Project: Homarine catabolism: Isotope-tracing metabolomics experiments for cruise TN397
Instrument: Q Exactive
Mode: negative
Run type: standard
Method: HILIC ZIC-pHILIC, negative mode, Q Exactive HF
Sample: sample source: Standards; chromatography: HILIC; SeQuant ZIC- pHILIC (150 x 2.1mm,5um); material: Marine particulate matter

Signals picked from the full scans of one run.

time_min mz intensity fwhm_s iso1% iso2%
11.17 61.9871 2.1e6 10 - -
11.21 107.0353 1.1e6 8 - -
11.23 83.0239 1.1e6 13 - -
11.30 90.9702 8.4e5 22 - -
11.35 195.0506 2.0e6 21 7 -
11.37 61.9871 2.2e6 6 - -
11.37 80.9640 1.0e6 140 - -
11.43 90.9702 9.2e5 17 - -
11.43 194.9055 8.2e5 127 - -
11.44 94.9795 7.7e6 502 - -
11.44 61.9871 2.4e6 6 - -
11.47 107.0352 1.5e6 18 - -
11.47 91.0290 9.1e5 23 - -
11.53 83.0239 1.3e6 17 3 -
11.53 109.0397 1.2e6 21 - -
11.55 61.9871 2.4e6 14 - -
11.58 154.0172 5.4e6 10 3 -
11.59 125.0169 7.0e5 13 7 -
11.59 61.0006 6.6e5 101 - -
11.61 76.9868 7.3e5 6 - -
11.85 107.0356 6.4e5 5 - -
11.87 146.0450 7.7e5 11 6 -
11.90 662.1028 6.3e5 14 33 9
11.90 346.0562 6.2e5 15 - -
11.98 225.0992 8.6e5 16 - -
12.10 61.9871 2.4e6 8 - -
12.11 188.0560 4.4e6 11 7 -
12.11 107.0353 1.6e6 5 - -
12.11 121.0510 5.6e5 4 - -
12.17 152.0015 6.4e5 12 - -
12.28 138.0221 1.7e6 18 4 5
12.34 61.9871 1.8e6 4 - -
12.46 61.9871 1.9e6 11 - -
12.49 160.0608 9.1e5 10 8 -
12.54 116.9275 1.7e6 229 - -
12.65 61.9871 1.7e6 6 - -
12.69 156.0294 1.2e6 10 7 -
12.71 174.0402 6.0e5 10 - -
12.83 83.0239 9.8e5 15 4 -
12.86 129.0184 2.5e6 11 6 -
